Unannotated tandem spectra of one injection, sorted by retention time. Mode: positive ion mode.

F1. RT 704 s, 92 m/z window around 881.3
intense [40-100%]: 288.9169 603.6378 622.6399 635.6363 639.5808 639.6862 640.6321 646.6027 659.6273 662.6208 676.5554 678.7233 679.5376 683.4733 692.6996 693.5241 697.6299 702.8419 703.6948 712.5818 727.5900 731.4705 734.7273 738.5676 744.6542 747.5543 751.6166 752.6315 755.6242 760.5659 772.4832 773.6293 779.5408 781.4947 801.4984 921.9961

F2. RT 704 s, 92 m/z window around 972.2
moderate [10-40%]: 832.5654 843.9504 854.4415
intense [40-100%]: 687.6671 691.6244 701.5398 706.6260 714.7106 715.5616 718.6432 719.6095 721.5265 728.5788 730.5618 731.5575 744.6006 746.4766 753.5005 772.4481 774.5436 778.5687 778.6843 779.6192 781.5721 792.4313 795.5937 807.5053 811.5754 822.5039 832.6302 840.5244 843.4786 853.4750 864.5617 889.5511 1198.3492

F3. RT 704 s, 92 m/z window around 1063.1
moderate [10-40%]: 841.7792
intense [40-100%]: 694.6951 738.4398 765.6053 775.4698 776.5969 804.6003 808.4814 837.5883 847.3953 847.5456 850.4642 851.3794 855.4846 861.5602 869.5344 870.4940 872.6328 875.5540 880.4426 893.4403 896.4464 901.5664 918.4367 919.4066 928.3412 929.3728 931.3818 939.7173 945.3849 959.3577 970.4360 998.5078 1000.5578 1014.4118 1025.5106

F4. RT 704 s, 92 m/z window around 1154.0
intense [40-100%]: 442.2130 706.6392 707.4943 804.6306 847.4648 853.4730 855.4312 858.4055 861.4345 875.3273 875.3771 886.3685 886.5818 890.4330 893.5222 905.5222 907.4313 910.3506 910.4120 910.5095 918.4001 928.4302 931.5661 934.5197 935.3291 946.9660 960.3798 968.4727 990.2341 995.4142 997.4160 999.2811 1006.3497 1013.5513 1031.3430 1061.3582

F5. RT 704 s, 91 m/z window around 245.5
faint [0-10%]: 154.9998 181.0233 201.0067 213.1422 219.8935 221.1494 240.9136 241.8789 251.1690 272.9521 275.8834
moderate [10-40%]: 137.9618 141.9553 149.0205 182.9582 190.9339 205.0833 207.0280 208.9413 214.9137 217.1014 223.0608 223.9847 225.1936 228.1927 230.8887 238.9113 239.0864 250.1756 267.0589 271.1855 273.9544 279.1562 281.0476
intense [40-100%]: 269.9562 271.9536

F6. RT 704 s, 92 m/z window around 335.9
faint [0-10%]: 214.9151 218.8630 294.8618 295.8889 299.8939 300.0716 301.0696 302.1396 309.1977 314.9037 318.8771 327.0764 335.2165 341.8974 351.2077 353.2248 362.8834 369.2207 371.3166
moderate [10-40%]: 258.8598 272.8755 282.0495 283.0456 298.0788 299.0653 300.8704 308.0874 313.9037 333.2006 355.0670 358.8919 360.8847 371.0950
intense [40-100%]: 281.0480 297.0783 301.1381

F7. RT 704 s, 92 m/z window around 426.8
moderate [10-40%]: 149.0192 214.9147 320.9157 359.7925 363.7867 367.7970 375.7890 383.2097 392.8046 393.2941 398.7525 399.3419 400.7927 404.7855 405.7859 406.7885 413.8060 415.8013 417.7926 421.3254 430.8877 432.8849 433.2191 442.8046 443.7978 445.1084 446.7892 447.7946 450.7881 453.7765 463.7967 467.7959
intense [40-100%]: 371.7951 441.7967 445.7899 449.7865

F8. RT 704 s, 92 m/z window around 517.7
faint [0-10%]: 359.7908 367.7974 369.7938 373.7882 389.8124 399.7924 402.7929 403.7856 405.7863 413.8022 417.7956 440.8021 444.7963 448.7934 451.7868 460.8001 461.8102 465.8015 467.7990 483.8275 486.8178
moderate [10-40%]: 371.7914 372.7946 404.7890 439.8039 442.7984 443.7962 446.7932 447.7932 450.7898 459.8114 463.8051 482.8242
intense [40-100%]: 441.7981 445.7931 449.7884

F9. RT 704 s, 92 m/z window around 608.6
moderate [10-40%]: 214.9157 357.0662 432.7961 441.7930 442.8032 462.7607 470.7095 476.6767 480.7163 481.2201 482.7895 483.6791 487.6737 489.8302 490.7167 501.7653 511.7020 518.7106 522.7203 539.7745 541.7067 543.6675 543.7499 545.7128 548.6665 558.7677 577.7296 586.7061 607.2677 612.1805
intense [40-100%]: 355.0683 443.8041 520.7085 521.7090 562.7314 562.8015

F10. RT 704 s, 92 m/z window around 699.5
intense [40-100%]: 221.0781 288.9288 417.7521 429.0836 441.8108 505.6700 507.3578 536.6823 550.6186 552.6326 553.5990 561.6603 568.6625 578.6548 581.7380 584.6838 589.7034 592.6737 593.6624 596.6635 597.6340 597.6890 606.6835 611.5518 614.6371 617.6790 620.5759 620.6147 632.6550 635.6606 641.6840 646.7135 655.6333 656.6460 675.5421 690.1508

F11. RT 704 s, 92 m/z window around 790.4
moderate [10-40%]: 540.8354 559.5937 591.8112 640.6776 648.6954 660.6719 663.6226 666.5781 668.5923 677.5549 681.5527 689.5991 737.4898
intense [40-100%]: 594.6589 594.7462 605.6167 607.6850 614.6844 615.6836 617.6964 621.6257 628.7612 642.6649 642.7054 657.6764 671.6525 676.6334 679.5633 688.6267 692.7329 697.6355 700.6061 708.5249 714.5739 721.5190 741.6088

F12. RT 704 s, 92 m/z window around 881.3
intense [40-100%]: 599.5782 609.6565 616.5887 623.5777 624.5635 630.6784 656.6226 668.6562 682.5888 684.5802 692.6553 694.6896 697.5846 700.6693 712.6006 712.6652 715.7081 718.0281 723.6177 725.6340 730.4598 730.5422 737.6271 740.5779 747.5314 748.5781 762.5755 767.5613 769.5663 775.5328 783.3922 784.6466 786.6227 794.5636 831.6115 850.4519

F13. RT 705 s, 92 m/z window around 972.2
intense [40-100%]: 281.0452 656.6640 658.5961 685.6339 704.6005 707.6615 720.6158 749.5766 757.5751 766.6328 768.7047 769.4437 773.5118 775.4917 776.6772 782.6239 796.5142 798.5316 806.5738 807.6271 811.5651 813.6295 816.5823 817.6417 819.4653 823.5011 823.5538 825.6707 827.5725 830.4100 831.4373 833.5218 844.5850 852.5206 922.5161 1183.4514

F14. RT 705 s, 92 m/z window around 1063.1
moderate [10-40%]: 722.6342 828.4818 849.6681 859.4119 888.4960 889.4841 893.4697 912.4684 915.4871 918.4980 920.9364 946.9575 949.4354 962.3833 964.5084 985.3832 1020.3876
intense [40-100%]: 744.5202 754.4955 785.5457 810.5612 823.6321 827.4978 836.4500 853.4525 869.5366 874.4603 878.5463 886.3853 887.5092 911.4145 915.4326 931.4183 936.4033 985.4786 1003.4675

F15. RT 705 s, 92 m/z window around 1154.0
moderate [10-40%]: 875.4395 878.5546 897.5273 912.4302 912.9202 923.4377 935.2948 941.4725
intense [40-100%]: 733.6787 751.5792 770.4042 796.4310 826.6819 838.4184 840.6348 844.4605 855.4978 877.4081 877.4727 900.5848 932.2972 940.4365 953.4597 959.2838 967.5115 967.5704 978.5283 979.3770 991.8522 998.6109 1008.3136 1020.5942 1025.4545 1090.4763 1128.4495 1167.5475

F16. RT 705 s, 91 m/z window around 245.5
faint [0-10%]: 141.9548 154.9998 181.0233 208.9406 215.1228 219.8965 221.1498 224.0606 238.9145 240.9118 241.8798 267.0589 273.1643 275.8884
moderate [10-40%]: 137.9615 149.0212 182.9592 190.9391 205.0813 207.0296 214.9151 217.1028 223.0602 223.9853 225.1918 228.1922 230.8876 239.0850 250.1738 271.1846 273.9512 279.1564 281.0454 287.2401
intense [40-100%]: 269.9555 271.9533

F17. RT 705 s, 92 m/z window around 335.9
faint [0-10%]: 214.9131 254.8615 258.8600 272.8742 293.2014 295.8866 299.8850 300.0634 302.1410 303.8838 315.8315 318.8822 319.0574 333.1984 335.2148 341.8929 351.2073 354.9284 355.0697 356.0724 357.0639 358.8891 369.2185 371.3100
moderate [10-40%]: 282.0477 283.0460 298.0807 299.0670 300.8725 308.0862 313.9024 360.8838 371.1008
intense [40-100%]: 281.0485 297.0805 301.1360

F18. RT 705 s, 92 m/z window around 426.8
moderate [10-40%]: 129.0509 255.1940 341.0178 345.7827 359.7948 369.7958 371.7895 375.7909 385.8070 388.2697 391.2036 392.8144 393.3002 403.8011 404.7888 404.8451 408.7847 413.2600 413.8041 418.2312 421.3205 429.0835 430.8771 432.8827 441.7960 443.7925 445.1190 445.8385 446.8000 447.7945 450.7944 453.7793 463.8060 467.7967
intense [40-100%]: 445.7931 449.7901

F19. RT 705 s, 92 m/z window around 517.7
faint [0-10%]: 359.7897 369.7968 372.7931 402.8022 403.7968 413.8012 417.7991 444.7985 448.7915 451.7847 453.7842 458.8202 460.8044 461.8084 464.8014 465.8046 467.7979 480.8265 483.8231 484.8246 487.8170
moderate [10-40%]: 371.7908 404.7857 439.7995 442.7975 443.7959 446.7925 447.7888 450.7867 459.8091 463.8031 482.8245 486.8217
intense [40-100%]: 441.7987 445.7924 449.7875

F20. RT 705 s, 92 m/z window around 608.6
intense [40-100%]: 355.0651 441.7943 442.7959 459.7167 462.7084 477.7611 480.7309 481.7330 483.6905 484.7272 491.7372 492.7065 505.6856 508.8753 511.6848 513.6932 516.2166 521.6501 525.6783 528.7377 532.6832 535.7858 537.1018 539.7209 546.7318 551.6418 562.7544 563.7213 567.7990 574.8196 576.6932 576.7836 591.3981 597.6432 604.6313 610.1863

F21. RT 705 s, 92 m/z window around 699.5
intense [40-100%]: 429.0812 461.8163 476.8249 490.7863 499.7341 517.7640 533.7385 549.6886 550.6732 554.6614 562.5975 569.6058 581.6950 588.6291 590.5887 593.6643 597.1232 598.7312 601.6345 602.6404 605.6643 609.7599 613.7076 614.8540 615.6805 618.5642 624.6166 632.7074 634.6735 636.6044 638.6755 642.7315 649.6716 653.6044 658.6046 661.6293

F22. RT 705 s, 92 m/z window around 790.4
intense [40-100%]: 511.7258 589.5949 608.6057 617.7674 619.7701 633.6136 637.7146 638.6862 639.6927 640.8050 641.7064 644.2117 648.5261 648.7859 657.6012 657.6750 665.7474 667.6511 669.5687 670.7137 672.4843 673.6021 675.7047 681.5098 686.6081 690.6442 691.8953 692.6652 695.5628 699.5000 700.6129 701.0346 703.6484 725.6110 729.6857 740.5981

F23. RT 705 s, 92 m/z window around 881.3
intense [40-100%]: 590.7435 608.6784 615.6656 625.6234 636.6047 659.7277 669.7502 670.4882 676.7374 679.6281 689.6935 691.5204 703.5109 703.6495 717.4878 718.4361 720.6283 725.5065 732.5699 739.6701 740.4822 750.5229 750.7191 756.5484 756.6894 758.6038 762.5632 763.6125 767.5645 774.7755 778.5366 793.6052 797.4664 804.5740 854.4531 922.0219

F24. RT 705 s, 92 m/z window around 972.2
moderate [10-40%]: 658.6129 853.8354 864.5444 874.7470 884.5248 885.5422 945.5396
intense [40-100%]: 686.6688 708.5771 711.6025 719.5731 734.6334 741.4969 742.5997 753.6251 764.4219 765.5458 770.4308 771.5638 775.5938 778.6033 780.5423 788.5364 791.4683 792.6135 801.5773 803.5586 806.4833 809.4613 810.5261 812.5248 813.5598 825.6135 867.8304 870.5590 881.3984

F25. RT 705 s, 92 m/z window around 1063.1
moderate [10-40%]: 683.6270 767.5703 776.6043 866.4285 883.5060 906.3499 922.4512 930.3890 959.4830 964.4399 980.4905 1002.3969 1003.3220 1099.4814
intense [40-100%]: 752.6366 768.5367 775.4812 782.4562 787.6286 802.4741 815.6210 823.4956 823.5467 830.4344 842.4550 850.6580 852.5637 875.4446 880.4673 889.4205 890.5266 891.5071 898.1641 902.5044 905.6693 950.6032

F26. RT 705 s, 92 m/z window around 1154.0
intense [40-100%]: 752.5075 778.4857 788.5196 805.5284 806.4414 835.3384 853.5953 865.6432 882.3876 888.3193 890.4742 899.2945 916.4553 918.4504 922.3083 931.3981 935.5967 943.6232 945.4459 947.4550 953.4740 955.4547 967.5324 968.4456 969.6806 972.4727 977.3049 981.3219 983.3510 997.4575 1006.3826 1019.7971 1023.3701 1034.4089 1045.4503 1053.4712

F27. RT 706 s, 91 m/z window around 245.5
faint [0-10%]: 137.9622 181.0215 190.9407 201.0046 215.1223 219.8929 221.1479 241.8806 267.0638 275.8836 279.0852 287.2391
moderate [10-40%]: 141.9546 149.0204 155.0003 182.9574 205.0825 207.0275 208.9403 214.9136 217.1031 223.0610 223.9832 225.1928 228.1931 230.8903 238.9116 239.0869 240.9126 250.1749 271.1847 273.9508 279.1563 281.0455
intense [40-100%]: 269.9552 271.9527

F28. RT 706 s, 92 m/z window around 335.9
faint [0-10%]: 214.9142 258.8590 272.8756 284.0521 293.2079 293.8543 295.8869 299.8839 300.8745 301.0708 302.1393 308.2161 309.2022 314.9003 327.0685 333.1999 335.2120 341.8979 351.2090 353.2250 354.9252 362.8786 371.3115
moderate [10-40%]: 282.0486 283.0478 298.0784 299.0634 308.0859 313.8985 355.0673 358.8838 360.8832 371.1004
intense [40-100%]: 281.0481 297.0786 301.1360

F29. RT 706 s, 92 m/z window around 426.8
moderate [10-40%]: 214.9146 318.7901 342.8963 359.7929 367.7939 369.7997 372.7949 375.7965 383.2228 385.2347 388.2818 392.8095 393.2942 396.8192 399.3382 402.7936 403.8236 408.7948 413.7972 421.3262 421.8264 424.7971 429.0894 430.8874 432.8744 442.7986 443.8041 446.7947 447.7932 463.7974 467.8017
intense [40-100%]: 371.7905 404.7905 441.7991 445.7905 449.7854

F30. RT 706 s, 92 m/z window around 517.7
faint [0-10%]: 359.7914 367.7987 369.8023 400.7918 402.7949 405.7878 413.7999 417.7986 444.7971 448.7989 450.7886 451.7906 453.7867 460.8078 461.8087 464.8053 467.7960 483.8245 484.8233 487.8178 490.8177
moderate [10-40%]: 371.7921 372.7946 404.7898 439.8005 442.8012 443.7950 446.7920 447.7908 459.8095 463.8040 482.8230 486.8214
intense [40-100%]: 441.7987 445.7932 449.7866

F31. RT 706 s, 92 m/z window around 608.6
moderate [10-40%]: 417.7792 441.7980 460.7353 460.8372 477.7234 484.7213 490.7245 492.7543 496.6730 498.1141 526.7348 529.6483 562.7216 567.7058 582.6735 620.3622
intense [40-100%]: 355.0715 445.7906 507.7031 507.8037 508.7293 510.7041 515.6893 521.6844 543.8013 544.7537 545.7036 547.7053 554.7297 558.7253 562.6407 564.7325 570.4175 573.5546 591.3868 631.0696

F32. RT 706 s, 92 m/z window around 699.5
intense [40-100%]: 341.0211 441.8016 461.7924 497.7585 498.7303 502.6835 519.6877 532.6857 546.6282 547.7189 552.7999 554.7217 555.7404 556.6720 561.7733 563.7055 564.6591 568.7272 574.7475 577.6636 578.6822 582.6492 590.6217 595.6761 596.8112 599.7227 602.6517 604.8008 610.6051 611.6713 615.6966 619.6299 628.7645 640.4925 654.6158 660.6097

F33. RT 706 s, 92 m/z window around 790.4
intense [40-100%]: 489.7199 518.7215 542.6821 556.7019 564.6078 570.6624 576.6497 585.6267 588.5655 597.6133 609.1050 620.7086 624.6791 639.6976 644.0712 646.1008 657.5934 661.6975 663.7164 664.6266 671.6181 674.5749 682.6395 685.7072 687.5637 687.6356 688.4847 688.5640 690.0314 697.6240 706.7042 718.6037 724.6002 732.6112 733.6653 772.6566

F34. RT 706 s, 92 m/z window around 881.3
moderate [10-40%]: 607.6813 835.5645 1176.3932
intense [40-100%]: 445.8083 592.6740 601.6569 615.7274 625.5780 630.7733 635.0449 635.6837 655.5199 659.5513 671.6021 676.6592 677.5253 686.5698 688.5363 705.6257 709.5027 713.5547 717.5631 724.5624 727.6326 733.5569 733.6155 734.5500 737.5048 756.5529 766.6099 788.5634 795.5026 795.5334 839.4295 853.5814 866.3958

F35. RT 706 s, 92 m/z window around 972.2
moderate [10-40%]: 753.5657 760.4633 777.5812 789.5476 794.5375 797.5747 819.5201 842.6858
intense [40-100%]: 698.6092 699.6136 717.5236 725.6080 728.0046 731.6469 739.5665 744.5970 758.5336 773.5860 783.1403 787.5758 816.4370 818.4326 823.4221 826.4736 834.5580 839.4621 839.6257 841.6180 846.4876 860.6512 877.4598 891.3339 910.4159 933.4592 934.4935 950.3269

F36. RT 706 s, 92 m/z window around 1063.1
moderate [10-40%]: 670.6958 718.6545 778.5946 791.3995 876.7509 884.4393 896.5553 928.3837 929.4880 953.5200 967.4520 1039.4337
intense [40-100%]: 288.9321 647.5849 723.6516 745.5184 753.4366 797.4796 816.7882 824.4521 828.5178 831.4370 837.5853 838.5062 840.5621 846.6633 866.5570 868.5922 881.4392 892.5242 905.4504 929.5587 944.4931 949.3246 966.3145 990.4370

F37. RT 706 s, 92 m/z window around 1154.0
moderate [10-40%]: 832.4111 843.4463 856.7601 864.6873 869.3560 873.4188 881.4392 881.4913 888.5563 893.3728 910.3417 932.2881 934.6331 968.6143 1034.6309 1055.4896
intense [40-100%]: 765.5040 802.5004 840.4695 861.5290 865.3976 878.4793 882.7593 905.4293 907.4077 911.3823 913.3633 914.4396 918.4558 924.5301 930.4318 944.5389 957.5204 999.3784 1001.4261 1041.2162

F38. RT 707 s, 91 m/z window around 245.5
faint [0-10%]: 141.9548 154.9998 181.0241 190.9381 201.0041 208.0339 208.9424 213.1434 221.1501 225.1928 226.0959 238.9117 240.9107 250.1748 267.0593 267.1688 273.1645 279.0879
moderate [10-40%]: 137.9621 149.0214 182.9584 205.0828 207.0287 214.9141 217.1037 223.9846 228.1930 230.8849 239.0879 271.1847 273.9511 279.1544 281.0491
intense [40-100%]: 223.0605 269.9562 271.9539

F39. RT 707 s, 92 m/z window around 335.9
faint [0-10%]: 214.9144 254.8674 258.8580 279.8603 293.2052 295.8845 299.8886 300.8665 301.0672 302.1433 318.8826 331.9146 333.2017 335.2150 341.8969 349.1946 353.2269 354.9291 355.0681 362.8870 365.1899 371.3102
moderate [10-40%]: 272.8763 282.0481 283.0449 298.0792 299.0664 308.0843 313.9013 351.2104 358.8886 360.8856 371.0962
intense [40-100%]: 281.0480 297.0771 301.1390

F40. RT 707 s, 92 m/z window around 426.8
faint [0-10%]: 208.9518 326.7824 360.8463 362.8775 385.8101
moderate [10-40%]: 214.9147 359.7933 367.8042 369.7965 371.7908 371.8189 375.7915 389.8074 393.2945 393.8654 399.3480 399.7840 400.8159 404.7912 408.8026 413.8003 414.8018 421.3268 422.3368 430.8782 431.8105 442.7984 443.7995 447.7931 450.7932 453.7836 463.7981 467.8007
intense [40-100%]: 441.7986 445.7898 449.7848

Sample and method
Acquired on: TripleTOF 6600
